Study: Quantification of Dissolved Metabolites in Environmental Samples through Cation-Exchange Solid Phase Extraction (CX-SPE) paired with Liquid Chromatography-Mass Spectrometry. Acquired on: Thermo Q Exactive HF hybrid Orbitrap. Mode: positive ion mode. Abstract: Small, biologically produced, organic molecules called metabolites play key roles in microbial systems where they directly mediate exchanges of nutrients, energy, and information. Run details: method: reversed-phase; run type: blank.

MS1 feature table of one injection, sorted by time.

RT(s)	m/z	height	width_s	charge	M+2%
411	195.118	1.3e5	3	-	-
412	183.988	6.9e4	1	-	-
412	134.090	3.3e5	2	-	-
412	394.202	9.8e4	9	1	-
412	368.150	5.5e4	19	-	-
412	111.021	3.6e5	4	-	-
412	135.097	1.7e5	2	1	-
412	301.179	1.4e5	3	-	-
412	302.186	1.1e5	3	1	-
413	133.084	2.0e5	3	-	-
413	211.596	1.0e5	3	-	-
413	104.532	8.1e4	15	-	-
413	250.609	1.1e5	3	2	-
413	299.160	7.9e4	2	-	-
413	196.059	6.7e4	4	-	-
413	230.096	1.1e5	3	2	-
413	230.085	9.5e4	3	-	-
413	150.085	6.0e4	5	-	-
414	183.989	6.9e4	2	-	-
414	162.547	7.0e4	12	-	-
414	102.092	1.6e5	7	-	-
415	209.100	1.9e5	3	-	-
415	201.187	6.9e4	2	-	-
415	205.123	5.6e4	4	-	-
415	163.075	3.3e5	3	1	-
415	261.110	3.0e5	3	1	-
415	221.163	1.3e5	3	-	-
415	284.186	1.1e5	3	-	-
416	239.128	1.5e5	3	-	-
416	312.196	9.5e4	16	-	-
416	200.178	9.5e4	4	-	-
416	262.189	7.4e4	3	-	-
416	183.989	7.0e4	5	-	-
416	307.911	6.1e4	92	-	-
416	266.248	5.8e4	11	-	-
416	227.128	1.4e5	2	-	-
416	126.006	6.5e4	24	-	-
416	128.036	6.2e4	11	-	-
416	272.186	5.9e4	2	-	-
416	187.045	5.7e4	2	-	-
417	111.537	1.1e5	102	-	-
417	205.086	7.0e4	4	-	-
417	226.180	1.2e5	3	-	-
417	362.170	5.9e4	3	-	-
417	175.076	1.5e5	4	-	-
418	246.170	1.2e5	3	-	-
419	110.521	1.1e5	141	-	-
420	102.028	1.2e5	16	-	-
420	246.243	1.0e5	10	-	-
420	102.092	1.6e5	16	-	-
420	183.989	7.2e4	3	-	-
421	387.088	7.5e4	10	-	-
421	380.186	5.1e4	9	-	-
422	168.010	8.6e4	168	-	-
422	105.034	5.1e4	11	-	-
423	239.128	2.8e5	3	1	-
423	163.075	2.7e5	4	-	-
423	284.186	2.1e5	3	1	-
423	189.091	8.9e4	4	-	-
423	155.107	1.4e5	4	-	-
423	109.102	1.3e5	5	-	-
424	202.123	5.2e4	3	-	-
424	191.107	1.2e5	4	-	-
424	230.096	1.2e5	3	2	-
424	299.160	5.8e4	3	-	-
424	209.582	5.5e4	3	-	-
424	280.146	4.9e4	2	-	-
424	157.122	6.8e4	4	-	-
424	241.141	6.6e4	3	-	-
424	219.102	5.0e4	8	-	-
425	229.068	9.4e4	5	-	-
425	411.090	7.7e4	2	-	-
425	286.958	5.0e4	2	-	-
426	361.144	8.6e4	7	-	-
426	183.989	5.9e4	4	-	-
427	299.092	1.1e5	10	-	-
427	414.192	7.3e4	8	-	-
428	188.107	2.6e5	4	-	-
428	260.114	1.6e5	75	-	-
429	233.111	2.2e5	30	1	-
429	142.034	1.6e5	77	-	-
429	284.128	7.5e4	27	-	-
429	223.000	5.6e4	4	-	-
430	103.032	2.2e5	153	-	-
430	201.560	6.6e4	16	-	-
430	278.118	5.2e4	3	-	-
430	178.123	9.8e4	5	-	-
431	203.107	1.6e5	3	-	-
431	102.041	1.1e5	30	-	-
431	226.144	8.1e4	3	-	-
431	188.543	6.8e4	3	-	-
431	214.110	6.3e4	6	-	-
431	186.091	1.3e5	3	-	-
431	228.105	6.2e4	7	-	-
431	218.152	5.3e4	3	-	-
431	95.044	1.7e5	119	-	-
432	241.086	1.5e5	3	1	-
432	336.160	2.8e5	9	1	-
432	217.144	3.3e5	3	1	-
432	256.046	1.9e5	25	-	-
432	153.127	1.3e5	3	-	-
432	199.133	1.2e5	3	-	-
432	211.079	1.0e5	4	-	-
432	135.117	9.6e4	3	-	-
432	296.117	7.7e4	2	-	-
432	249.091	6.3e4	3	-	-
433	212.165	2.0e5	3	1	-
433	169.075	1.9e5	3	-	-
433	189.589	1.8e5	3	2	-
433	337.144	1.5e5	2	-	-
433	230.175	1.4e5	3	-	-
433	186.556	6.6e4	3	-	-
433	235.076	5.2e4	3	-	-
433	209.060	1.2e5	3	-	-
433	227.070	5.3e4	4	-	-
433	101.768	5.0e4	10	-	-
434	215.107	1.3e5	3	1	-
434	421.111	7.1e4	2	-	-
434	165.128	5.2e4	5	-	-
434	199.988	3.0e5	41	-	-
434	364.191	2.0e5	11	1	-
434	439.121	1.1e5	2	-	-
434	271.079	8.7e4	2	-	-
434	183.138	7.2e4	2	-	-
434	456.148	5.0e4	2	-	-
435	140.015	7.9e4	120	-	-
435	370.202	6.4e4	10	-	-
435	295.151	6.1e4	29	-	-
436	216.196	5.5e4	15	-	-
436	115.016	1.2e5	67	-	-
437	207.084	8.3e4	4	-	-
437	210.091	2.7e5	3	1	-
437	220.079	1.5e5	37	-	-
438	102.092	1.5e5	5	-	-
438	199.566	1.3e5	48	-	-
438	181.041	1.0e5	4	-	-
439	103.532	6.3e4	66	-	-
439	257.027	6.0e4	3	-	-
439	312.196	1.5e5	11	-	-
439	223.064	3.1e5	4	-	-
440	320.165	1.5e5	12	-	-
440	104.532	7.8e4	34	-	-
440	235.075	5.2e4	4	-	-
440	102.092	1.4e5	3	-	-
440	227.107	7.9e4	3	-	-
440	223.115	5.7e4	9	-	-
440	195.560	5.0e4	21	-	-
440	139.112	2.0e5	4	-	-
440	157.122	1.7e5	4	-	-
440	159.578	8.4e4	4	-	-
440	180.091	6.6e4	3	-	-
440	364.155	6.1e4	12	-	-
441	177.091	1.0e5	5	-	-
442	183.989	5.9e4	6	-	-
442	247.013	5.6e4	92	-	-
442	269.081	6.0e4	3	-	-
442	101.980	5.7e4	5	-	-
442	251.070	6.1e4	3	-	-
443	183.138	9.2e4	2	-	-
443	189.091	7.0e4	3	-	-
443	229.086	1.7e5	27	-	-
443	228.102	5.4e4	31	-	-
444	102.092	1.4e5	2	-	-
444	183.138	1.2e5	1	-	-
445	188.564	3.5e5	5	-	-
445	158.981	1.4e5	165	-	-
446	165.139	6.7e4	4	-	-
446	219.102	1.2e5	4	-	-
446	422.197	9.1e4	8	1	-
446	193.974	6.7e4	156	-	-
447	183.989	5.9e4	2	-	-
447	315.149	5.1e4	13	-	-
447	266.248	5.0e4	13	-	-
447	394.165	5.6e4	9	-	-
448	223.097	1.1e5	3	-	-
448	231.077	6.3e4	3	-	-
448	183.079	1.3e5	4	-	-
449	350.175	1.9e5	7	1	-
449	283.097	7.6e4	3	-	-
449	162.565	7.3e4	2	-	-
449	271.079	6.9e4	3	-	-
449	216.940	5.9e4	92	-	-
449	324.123	5.6e4	3	-	-
449	196.883	5.3e4	3	-	-
449	195.460	5.2e4	2	-	-
449	179.102	2.8e5	3	2	-
449	111.541	2.7e5	19	-	-
449	225.030	1.4e5	118	-	-
449	309.908	6.4e4	95	-	-
449	183.989	6.0e4	6	-	-
449	259.178	3.3e5	3	1	-
449	391.332	3.2e5	2	1	-
449	197.167	1.4e5	3	-	-
449	199.615	1.2e5	3	-	-
449	237.196	8.0e4	3	-	-
449	222.999	7.8e4	4	-	-
449	214.070	6.0e4	2	-	-
449	378.170	6.0e4	10	-	-
449	321.149	5.5e4	3	-	-
450	123.046	2.4e5	96	-	-
